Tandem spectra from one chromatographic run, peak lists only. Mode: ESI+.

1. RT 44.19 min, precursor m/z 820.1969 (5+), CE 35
805.628 100
974.887 82
909.503 68
802.281 66
926.205 58
1965.045 45
910.227 44
923.646 32
1982.318 29
755.480 26

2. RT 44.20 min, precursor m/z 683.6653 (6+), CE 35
728.060 100
671.605 93
779.955 52
668.660 49
805.644 44
653.095 41
773.442 37
724.498 26
1999.687 25
446.295 23

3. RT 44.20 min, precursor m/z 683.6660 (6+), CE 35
728.244 100
671.758 73
780.116 49
1778.810 47
724.589 39
653.083 39
805.673 37
1931.419 33
842.398 31
773.802 30

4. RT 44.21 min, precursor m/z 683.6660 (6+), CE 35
727.833 100
1979.879 83
671.640 75
652.941 54
668.492 50
779.932 49
805.774 42
724.716 41
446.344 40
728.471 40

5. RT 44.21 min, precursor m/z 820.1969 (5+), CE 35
805.697 100
974.970 75
926.184 54
802.363 48
909.658 45
755.357 28
968.871 28
901.295 25
910.437 24
890.651 23

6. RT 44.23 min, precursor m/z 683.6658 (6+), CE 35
727.865 100
671.605 65
653.065 35
666.992 34
780.174 34
728.579 34
663.622 34
739.156 30
668.763 29
772.707 29

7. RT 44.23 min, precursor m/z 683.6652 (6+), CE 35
727.970 100
1999.702 52
671.429 32
1996.479 26
1976.552 25
1950.793 24
1986.484 23
768.542 22
666.631 22
1973.180 21

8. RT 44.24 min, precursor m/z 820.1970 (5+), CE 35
805.823 100
909.954 62
1986.916 56
802.227 49
926.191 43
919.563 35
755.554 34
974.695 34
1010.647 23
744.897 23

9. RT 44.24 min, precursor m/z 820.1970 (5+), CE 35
1908.249 100
909.621 54
805.580 50
802.145 41
919.494 39
755.218 30
926.303 28
974.421 27
968.733 25
986.971 23

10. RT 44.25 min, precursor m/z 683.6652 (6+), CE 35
727.901 100
671.695 56
1990.033 49
780.051 49
724.750 48
1983.609 46
1938.615 40
653.207 33
668.474 31
773.196 30

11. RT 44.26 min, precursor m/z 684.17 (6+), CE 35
728.088 100
671.768 75
724.505 47
668.648 44
780.264 38
772.692 35
446.339 32
1945.207 31
663.705 30
653.243 30

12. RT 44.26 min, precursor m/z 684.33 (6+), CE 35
727.969 100
671.780 88
668.668 44
1939.694 43
805.411 39
724.615 38
1919.858 36
1929.272 36
1974.552 35
446.309 32

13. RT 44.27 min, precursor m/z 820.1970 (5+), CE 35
805.543 100
974.619 58
909.559 55
926.132 51
1962.506 44
802.051 41
755.365 33
919.459 30
1969.970 28
920.623 22

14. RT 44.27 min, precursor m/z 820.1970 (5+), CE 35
805.673 100
909.810 70
974.874 61
802.327 44
1950.863 36
923.703 34
926.351 32
755.562 30
1872.290 27
919.622 27

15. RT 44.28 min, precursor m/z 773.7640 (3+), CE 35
902.909 100
1968.885 61
967.335 19
1017.866 15
762.052 10
1994.539 9
498.269 9
1876.447 8
516.229 8
1976.886 6

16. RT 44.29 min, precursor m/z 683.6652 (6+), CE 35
1960.817 100
1951.734 87
671.656 86
727.844 77
728.570 65
773.626 42
805.564 42
668.592 40
842.599 40
858.875 34

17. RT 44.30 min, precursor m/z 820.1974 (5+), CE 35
1999.811 100
974.728 73
909.993 73
805.950 54
802.237 53
1976.961 49
755.579 48
926.913 48
919.542 39
805.320 31

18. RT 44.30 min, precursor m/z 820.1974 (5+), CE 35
805.505 100
974.679 58
909.544 51
802.075 49
926.259 45
755.464 35
901.102 21
1953.169 20
890.834 20
751.858 19

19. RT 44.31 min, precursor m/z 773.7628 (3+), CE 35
902.795 100
967.325 24
1947.445 8
1017.534 8
516.151 7
716.601 6
1018.141 6
1977.055 6
762.115 5
498.223 5

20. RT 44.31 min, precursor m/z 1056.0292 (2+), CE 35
1997.191 100
1373.752 95
1733.803 77
1734.823 48
1942.852 45
1646.832 39
1374.786 32
956.831 32
965.984 26
738.405 26

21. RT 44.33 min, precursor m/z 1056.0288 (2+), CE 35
1373.639 100
1733.777 59
965.595 55
1646.671 45
1734.966 39
1374.815 38
1966.376 34
956.927 31
378.215 29
738.284 26

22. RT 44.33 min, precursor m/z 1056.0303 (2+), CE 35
1990.011 100
1373.665 89
1733.752 75
1996.727 67
1646.829 57
956.569 49
965.594 43
1488.897 43
738.243 38
1987.209 32

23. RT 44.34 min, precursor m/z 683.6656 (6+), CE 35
727.956 100
1946.172 82
671.505 68
668.591 48
653.029 47
724.732 46
773.857 33
859.016 31
926.375 31
805.713 29

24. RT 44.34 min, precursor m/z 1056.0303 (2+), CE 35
1734.779 100
1374.697 99
965.940 77
957.182 73
1373.664 65
1647.807 47
1733.779 44
738.331 40
1999.048 36
1948.962 36

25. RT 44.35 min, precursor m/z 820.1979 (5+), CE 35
974.751 100
805.622 92
909.749 88
1911.765 68
802.438 65
926.428 62
755.459 50
963.032 41
969.104 38
919.500 37

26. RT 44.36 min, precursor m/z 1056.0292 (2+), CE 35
1997.655 100
1978.281 53
1990.852 44
1373.600 39
1996.159 33
1733.792 27
1911.000 26
1934.390 24
1374.708 22
1734.862 20

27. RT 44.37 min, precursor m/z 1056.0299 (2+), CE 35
1373.772 100
1976.109 71
1733.808 59
965.656 50
1646.749 39
1913.438 39
1933.941 38
1488.752 25
1504.772 22
1959.904 20

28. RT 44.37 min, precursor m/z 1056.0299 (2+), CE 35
1734.784 100
1374.725 96
1373.642 80
966.162 79
1733.785 61
1647.779 55
956.961 48
738.319 44
1505.754 33
1735.844 25

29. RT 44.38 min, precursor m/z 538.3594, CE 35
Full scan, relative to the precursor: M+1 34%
423.254 100
395.385 26
310.097 15
423.855 2
197.164 1
468.084 1
428.100 1

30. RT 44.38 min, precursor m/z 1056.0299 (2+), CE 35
1374.722 100
966.622 91
1735.849 82
1988.598 74
1735.015 67
957.775 65
1375.781 62
1997.013 54
1648.044 44
1949.107 44

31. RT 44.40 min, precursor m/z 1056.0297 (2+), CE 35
1733.876 100
1373.666 82
738.310 56
1646.723 46
956.524 40
1791.364 31
1966.272 29
965.645 29
1504.807 23
1488.518 21

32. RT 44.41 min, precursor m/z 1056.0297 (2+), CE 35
1949.020 100
1976.804 66
1734.833 45
1374.774 42
966.052 34
1877.736 32
1970.286 25
1987.109 23
1373.826 22
1978.194 22

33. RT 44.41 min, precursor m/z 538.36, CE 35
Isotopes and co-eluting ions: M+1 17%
423.257 100
395.359 28
310.141 18
529.394 2
520.264 2
527.770 1
197.040 1

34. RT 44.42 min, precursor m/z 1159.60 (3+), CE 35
1993.219 100
1989.826 42
1427.953 31
1535.616 29
1384.614 29
1544.189 29
1608.391 28
1488.035 27
1544.916 26
1141.382 24

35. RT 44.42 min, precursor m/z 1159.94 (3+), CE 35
1995.189 100
1535.603 25
1545.279 25
1608.657 24
1544.431 23
1926.284 22
1384.772 21
1488.080 16
1428.538 15
1989.913 13

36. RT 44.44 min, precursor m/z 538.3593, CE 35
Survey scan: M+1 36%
423.311 100
395.319 20
310.215 16
196.895 2
211.034 2
520.176 2
529.606 1
512.760 1
229.232 1

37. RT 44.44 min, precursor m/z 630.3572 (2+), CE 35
494.579 100
621.687 53
573.890 31
574.532 25
667.412 25
565.061 18
998.552 16
608.614 15
551.136 13
599.391 10

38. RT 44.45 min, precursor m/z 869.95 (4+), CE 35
1979.892 100
1983.099 54
1959.909 52
1998.592 42
959.353 38
1024.024 35
1029.883 30
1110.706 23
1544.653 22
1966.235 22

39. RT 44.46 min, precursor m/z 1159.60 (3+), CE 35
1940.085 100
1995.186 48
1384.616 21
1902.443 16
1986.877 12
1608.554 12
1544.890 11
1544.240 10
1915.845 10
1246.719 9

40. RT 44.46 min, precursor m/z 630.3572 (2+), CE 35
494.647 100
574.093 59
621.561 44
667.355 22
608.650 19
599.841 16
564.908 11
998.596 9
550.688 9
485.753 8

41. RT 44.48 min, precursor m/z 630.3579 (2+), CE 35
494.573 100
573.849 33
621.431 23
608.600 20
667.416 18
565.142 17
622.108 14
574.626 12
599.576 10
550.858 9

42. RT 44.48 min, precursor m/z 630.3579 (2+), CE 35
494.547 100
574.152 74
621.568 57
667.567 30
565.073 22
599.615 15
609.045 14
612.616 12
622.589 12
575.138 10

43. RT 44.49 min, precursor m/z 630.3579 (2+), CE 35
494.851 100
574.266 74
622.063 56
565.517 33
574.983 28
495.589 21
667.488 18
668.501 17
981.536 15
600.035 14

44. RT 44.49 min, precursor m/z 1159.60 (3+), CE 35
1949.006 100
1998.238 57
1935.913 52
1608.445 46
1544.229 41
1384.349 33
1997.019 30
1991.609 28
979.239 27
1982.312 21

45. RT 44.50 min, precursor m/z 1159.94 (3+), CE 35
1982.795 100
1920.843 80
1544.527 68
1535.866 55
1488.232 50
1428.362 47
1926.900 43
1385.005 43
1246.777 41
1111.133 41

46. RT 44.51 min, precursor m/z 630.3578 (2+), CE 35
494.443 100
574.119 80
621.653 72
495.067 50
608.768 25
667.428 23
565.180 20
599.447 15
998.543 14
980.609 14

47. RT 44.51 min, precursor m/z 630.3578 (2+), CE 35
494.632 100
574.105 54
621.473 27
622.140 24
667.456 20
565.189 20
608.645 15
550.858 11
599.805 10
575.076 9

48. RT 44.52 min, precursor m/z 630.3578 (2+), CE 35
494.705 100
574.225 47
621.809 45
495.496 17
565.223 16
575.072 14
667.417 13
608.641 13
622.520 13
599.828 10

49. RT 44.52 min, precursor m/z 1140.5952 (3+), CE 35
1996.838 100
1954.345 67
1904.468 36
1516.087 35
1996.169 33
1941.097 33
1933.642 28
1831.776 28
1459.551 26
1852.318 24

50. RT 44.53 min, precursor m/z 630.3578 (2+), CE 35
495.538 100
622.511 78
574.795 77
494.820 73
668.451 22
667.514 17
565.805 17
575.571 17
609.528 16
551.846 14

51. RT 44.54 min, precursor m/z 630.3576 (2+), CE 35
494.756 100
574.299 60
621.954 40
495.476 30
609.078 20
668.523 17
565.363 17
667.662 14
600.087 14
551.459 13

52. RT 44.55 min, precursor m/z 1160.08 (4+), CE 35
1990.850 100
1949.510 64
1416.444 52
1974.909 31
1873.585 22
1879.347 21
1993.431 20
1207.672 19
1544.622 18
1345.890 18

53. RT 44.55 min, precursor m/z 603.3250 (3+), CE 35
830.216 100
547.782 39
553.797 26
821.176 13
530.051 9
795.078 6
794.343 4
1737.164 4
528.455 4
831.118 4

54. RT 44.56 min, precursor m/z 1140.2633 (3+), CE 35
1994.010 100
1989.549 30
1945.519 19
1912.131 12
1906.875 10
1579.767 10
1928.042 9
1854.980 8
1991.240 8
1515.827 8

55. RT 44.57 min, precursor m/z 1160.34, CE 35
1115.552 100
389.234 61
1107.111 55
1138.999 55
1143.973 54
1132.538 53
1098.598 52
1016.547 49
945.530 47
998.475 43

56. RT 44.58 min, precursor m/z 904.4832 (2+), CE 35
1131.602 100
799.448 59
847.990 59
1244.918 57
1314.744 50
830.215 45
848.669 40
883.697 38
564.323 37
1385.858 33

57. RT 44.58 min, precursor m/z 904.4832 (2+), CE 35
848.244 100
1131.600 74
1244.687 51
830.222 50
528.434 36
1597.991 33
799.757 31
1385.752 29
821.641 29
819.401 27

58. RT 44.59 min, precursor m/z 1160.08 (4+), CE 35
1987.293 100
1926.887 32
1990.885 28
1416.497 16
1925.523 16
1983.122 15
1952.287 11
1912.281 9
1201.754 9
1535.736 8

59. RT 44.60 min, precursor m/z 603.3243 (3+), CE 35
830.059 100
547.639 31
553.736 28
821.000 12
1131.698 7
794.493 6
821.676 6
529.991 5
790.477 4
528.444 3

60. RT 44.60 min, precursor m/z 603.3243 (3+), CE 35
830.205 100
547.848 41
553.799 31
821.244 7
794.460 7
530.174 5
831.175 5
1131.597 5
566.405 5
795.172 3

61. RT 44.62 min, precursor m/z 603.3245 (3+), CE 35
830.196 100
553.718 26
547.673 25
821.230 10
794.486 8
1131.603 4
528.338 3
1244.676 3
530.127 3
819.395 3

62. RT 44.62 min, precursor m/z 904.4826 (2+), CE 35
848.164 100
1314.832 64
1244.848 60
799.479 45
1131.691 43
1800.781 36
882.874 31
1385.616 29
748.547 28
843.095 25

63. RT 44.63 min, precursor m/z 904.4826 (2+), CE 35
1131.536 100
848.026 91
1244.618 90
830.164 86
1314.689 68
821.705 67
848.633 62
1245.627 52
1597.766 50
820.870 49

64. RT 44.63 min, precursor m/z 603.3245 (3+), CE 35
830.194 100
547.785 30
553.756 20
821.041 7
794.632 6
821.898 6
1131.566 5
790.819 5
530.297 4
524.122 3

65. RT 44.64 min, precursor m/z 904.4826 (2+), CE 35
848.277 100
1315.674 75
1132.598 71
821.822 62
1131.557 58
849.092 58
1244.729 52
1598.895 47
830.749 46
1386.629 45

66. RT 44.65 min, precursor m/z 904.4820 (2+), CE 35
848.247 100
1131.608 51
1244.671 44
830.409 42
1385.631 37
1314.661 35
821.306 31
932.534 30
1597.782 30
819.560 26

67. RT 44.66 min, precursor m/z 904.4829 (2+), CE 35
1131.571 100
847.924 91
1244.563 84
1314.707 73
1385.705 58
848.559 51
932.524 51
859.593 46
1597.779 43
799.556 42

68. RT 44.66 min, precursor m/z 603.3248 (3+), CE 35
829.999 100
553.693 45
547.648 41
821.446 14
830.736 13
794.464 13
529.969 11
1131.561 9
1709.746 7
840.666 5

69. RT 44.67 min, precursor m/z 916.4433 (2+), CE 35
583.427 100
1249.563 91
1339.697 73
979.614 62
1250.597 48
1340.718 40
853.266 39
826.017 37
493.328 29
768.565 19

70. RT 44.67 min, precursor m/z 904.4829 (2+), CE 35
848.652 100
1245.706 63
1386.713 52
1132.491 52
800.004 48
1598.884 45
819.592 44
822.288 39
821.537 38
1131.646 37

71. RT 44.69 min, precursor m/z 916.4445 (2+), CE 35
583.373 100
1249.562 98
1339.720 79
1250.582 48
1340.744 47
979.581 45
826.251 41
853.354 37
768.602 30
493.328 30

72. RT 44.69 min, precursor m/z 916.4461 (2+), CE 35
1249.529 100
1339.677 83
583.394 82
979.596 52
853.364 29
825.967 28
768.511 25
493.265 23
1066.631 13
866.519 13

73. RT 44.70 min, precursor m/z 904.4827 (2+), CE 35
848.464 100
1245.570 85
1132.528 71
830.444 57
1244.551 53
1598.741 46
1599.983 45
822.196 44
821.484 42
1315.773 39

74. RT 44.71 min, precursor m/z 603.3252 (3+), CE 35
830.206 100
547.897 34
553.785 28
831.081 14
821.291 12
794.477 6
530.094 6
795.088 5
822.166 4
524.095 3

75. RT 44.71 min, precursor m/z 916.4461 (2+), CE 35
1250.639 100
1340.634 98
583.433 79
1249.765 56
584.374 54
826.507 50
493.350 41
980.635 39
979.468 36
768.668 34

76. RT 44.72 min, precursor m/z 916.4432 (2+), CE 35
1339.666 100
1249.524 95
583.412 70
979.684 50
493.260 27
825.989 25
853.426 23
768.533 17
866.445 16
1066.758 14

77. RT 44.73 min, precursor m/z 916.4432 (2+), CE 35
1249.526 100
583.408 85
1339.720 72
979.585 48
853.289 35
1250.555 35
1340.740 34
768.764 34
826.067 28
584.368 23

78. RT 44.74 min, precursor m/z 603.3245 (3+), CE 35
830.019 100
830.703 95
553.842 55
547.855 49
821.688 13
794.632 12
820.845 12
1131.711 8
530.124 7
795.547 6

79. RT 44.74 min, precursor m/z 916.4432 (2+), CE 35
1250.612 100
583.380 95
1340.806 71
980.564 56
584.454 52
1339.774 52
1249.696 46
768.907 44
979.568 40
854.386 38

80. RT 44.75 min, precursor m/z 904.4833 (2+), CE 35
849.155 100
1246.115 79
871.390 73
831.184 61
800.739 55
1061.575 43
976.642 41
1245.256 39
1316.670 33
912.440 32

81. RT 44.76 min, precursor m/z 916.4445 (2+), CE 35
1249.514 100
583.448 89
1339.713 86
979.578 50
853.370 39
768.593 32
1808.157 24
825.955 24
493.313 19
1066.672 18

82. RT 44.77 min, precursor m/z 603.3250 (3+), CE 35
830.335 100
547.855 36
553.931 27
794.881 12
821.218 9
529.999 6
790.655 4
822.064 3
524.278 3
528.462 2

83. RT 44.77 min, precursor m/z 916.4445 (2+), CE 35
1340.798 100
1250.512 81
583.436 79
1249.492 55
584.427 47
1339.772 46
769.127 46
979.568 44
826.555 41
1251.619 30

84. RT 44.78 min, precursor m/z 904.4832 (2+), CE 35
849.181 100
1386.861 71
1316.589 68
1133.736 63
1387.659 57
1246.601 48
887.751 43
830.434 43
821.831 42
822.564 42

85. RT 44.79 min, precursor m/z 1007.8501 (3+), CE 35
1925.906 100
1998.057 86
1924.726 65
1973.817 56
1979.171 39
1976.031 34
1948.513 32
1962.392 29
1317.271 20
1823.298 19

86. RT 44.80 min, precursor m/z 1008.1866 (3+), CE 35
1984.484 100
1932.532 25
1316.910 18
1849.763 18
1976.303 17
1317.535 16
1502.675 15
1934.904 12
1979.097 12
1438.466 10

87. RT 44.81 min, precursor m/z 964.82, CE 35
931.928 100
937.310 83
842.148 83
941.848 80
918.650 78
945.895 76
935.497 73
823.205 50
931.176 48
744.497 44

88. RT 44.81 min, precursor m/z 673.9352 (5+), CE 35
1952.761 100
1983.648 94
1985.531 23
1996.836 12
1929.758 7
1918.627 5
744.940 5
791.740 4
1947.780 4
1931.657 4

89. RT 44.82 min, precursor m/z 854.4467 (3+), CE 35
1994.244 100
1970.805 65
1974.530 28
1997.863 6
1917.320 5
809.602 5
1965.647 5
882.524 4
832.881 4
1940.374 4

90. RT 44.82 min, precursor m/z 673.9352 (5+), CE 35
791.349 100
805.679 96
773.602 47
744.774 43
1984.961 31
787.100 22
1966.416 22
1965.093 17
655.552 17
1959.422 11

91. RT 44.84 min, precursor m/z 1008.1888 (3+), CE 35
1996.177 100
1956.091 54
1317.193 53
1984.010 40
1982.761 21
1121.562 15
946.797 14
1888.655 14
1191.138 13
1279.747 13

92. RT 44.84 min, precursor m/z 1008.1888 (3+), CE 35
1948.772 100
1945.548 87
1317.218 83
1965.882 82
1918.898 59
1985.569 56
1118.243 32
1260.972 28
879.934 27
959.582 27

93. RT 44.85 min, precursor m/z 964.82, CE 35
765.958 100
590.021 67
898.643 51
895.722 39
545.269 38
800.444 29
739.629 21

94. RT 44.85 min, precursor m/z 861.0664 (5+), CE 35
1947.363 100
1976.657 92
1986.131 74
1981.568 72
1996.255 42
1952.791 41
1203.200 37
1878.064 23
1834.004 19
632.615 18

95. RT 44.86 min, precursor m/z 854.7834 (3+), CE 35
1993.214 100
1983.389 27
1997.101 20
1966.579 12
1980.782 10
1899.939 10
1795.318 7
1990.407 7
1987.912 5
1946.898 4

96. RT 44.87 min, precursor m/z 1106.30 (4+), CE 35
1983.562 100
1207.622 83
1344.646 50
1307.018 49
1900.012 28
1055.633 28
1231.091 27
1338.781 24
801.325 23
1069.759 19

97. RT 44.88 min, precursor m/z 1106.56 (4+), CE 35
1986.958 100
1344.983 64
1207.625 27
1307.348 24
1996.483 18
1274.375 18
1231.435 17
1425.489 17
1994.047 17
1338.667 15

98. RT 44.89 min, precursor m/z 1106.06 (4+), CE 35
1990.709 100
1872.142 55
1998.123 20
1344.819 19
1969.835 14
1073.848 11
1982.789 8
1231.383 8
1013.111 8
1899.418 8

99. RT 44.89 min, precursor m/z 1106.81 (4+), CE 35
1345.086 100
1207.725 70
1987.819 62
1231.637 34
1425.925 28
1979.635 27
1202.052 26
1940.837 25
1307.226 23
1053.144 23

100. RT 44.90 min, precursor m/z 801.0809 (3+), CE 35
1039.345 100
915.525 83
751.998 66
1955.278 59
749.629 53
1085.521 34
1958.792 32
1851.017 31
1991.550 24
1983.103 21

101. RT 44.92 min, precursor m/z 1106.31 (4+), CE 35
1918.877 100
1992.045 76
1344.825 66
1954.896 54
1963.518 53
1914.665 41
1930.729 37
1988.799 35
1975.520 34
1983.788 28

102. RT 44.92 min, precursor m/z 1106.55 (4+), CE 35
1999.787 100
1207.523 44
1307.199 29
1344.983 26
1954.426 14
1201.789 12
1425.653 10
1945.981 9
1946.844 9
1957.680 9

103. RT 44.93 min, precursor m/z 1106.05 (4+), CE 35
1968.371 100
1952.273 60
1982.052 47
1966.069 46
1207.338 32
1344.814 32
1979.637 31
1307.112 22
1069.566 21
1903.745 21

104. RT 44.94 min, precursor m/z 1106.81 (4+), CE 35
1345.147 100
1988.422 85
1998.336 77
1207.845 61
1307.293 58
1941.213 49
1451.638 31
1231.070 29
1202.095 24
1978.958 23

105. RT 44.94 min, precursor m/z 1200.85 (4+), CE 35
1958.671 100
1470.854 48
1977.753 35
1955.903 23
1945.099 22
1969.382 22
1980.226 22
1464.900 17
1088.061 16
1551.429 14

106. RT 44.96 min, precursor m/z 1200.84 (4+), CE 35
1164.180 100
1997.641 75
1471.001 70
1882.313 65
1433.173 62
1957.914 56
1962.851 55
1996.483 54
1324.574 45
1976.260 41

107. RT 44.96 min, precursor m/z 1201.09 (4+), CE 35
1470.953 100
1968.917 68
1179.502 25
1433.377 24
1551.741 24
1943.614 21
1161.164 17
1514.020 15
1465.287 14
1108.516 13

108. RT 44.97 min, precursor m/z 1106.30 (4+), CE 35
1918.355 100
1965.517 60
1345.000 49
1991.937 45
1207.614 42
1945.130 35
1901.294 21
1953.121 19
1974.655 19
1745.662 18

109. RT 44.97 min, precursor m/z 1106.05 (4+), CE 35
1959.963 100
1999.781 27
1969.968 26
1201.743 25
1953.346 24
1929.837 22
1451.318 19
1024.632 14
1437.297 12
1079.746 12

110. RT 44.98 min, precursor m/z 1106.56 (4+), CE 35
1344.983 100
1207.694 51
1201.678 42
1145.781 25
801.432 24
1274.251 24
1995.015 22
1307.425 22
1388.015 20
929.178 20

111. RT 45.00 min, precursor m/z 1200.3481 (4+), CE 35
1470.948 100
1400.613 36
1465.243 28
1433.114 26
1820.614 26
1513.842 26
1551.763 25
1640.453 25
1945.411 23
1179.515 20

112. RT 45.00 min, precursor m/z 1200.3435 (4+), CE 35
1992.254 100
1470.851 55
1400.119 33
1433.070 27
1995.982 26
1870.572 25
1938.000 21
1640.387 16
1225.143 14
1034.786 13

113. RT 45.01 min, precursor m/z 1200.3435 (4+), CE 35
1951.079 100
1996.908 96
1970.876 95
1998.063 86
1471.592 69
1400.450 64
1433.407 64
1551.771 61
1470.900 47
1820.896 39

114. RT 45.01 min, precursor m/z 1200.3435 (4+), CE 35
1961.385 100
1993.432 70
1837.443 13
1972.319 7
1907.725 6
1922.372 5
1964.247 5
1983.224 4
1921.312 3
1470.954 3

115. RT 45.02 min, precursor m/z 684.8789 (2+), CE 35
1172.621 100
944.564 96
610.577 82
883.503 52
619.654 51
1057.603 51
561.953 49
759.419 48
1173.655 45
940.468 42

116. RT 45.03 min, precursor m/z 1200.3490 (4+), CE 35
1960.731 100
1470.969 60
1927.156 33
1979.317 28
1924.717 28
1143.906 27
1994.702 27
1400.267 26
1951.940 26
1179.328 25

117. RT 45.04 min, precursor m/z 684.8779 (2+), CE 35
619.550 100
576.111 97
944.511 93
1172.664 68
883.632 68
610.382 59
562.193 40
1173.508 37
940.533 36
887.538 34

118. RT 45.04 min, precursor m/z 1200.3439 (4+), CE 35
1994.882 100
1471.135 80
1433.619 33
1975.859 32
1179.446 28
1400.580 22
1959.746 19
1551.852 18
1427.359 17
1279.663 14

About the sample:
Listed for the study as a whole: food metagenome, blank sample
Instrument: LTQ-FT (Thermo Fisher Scientific)
Sample: organism: food metagenome; food: Pork sausage Vienna
Data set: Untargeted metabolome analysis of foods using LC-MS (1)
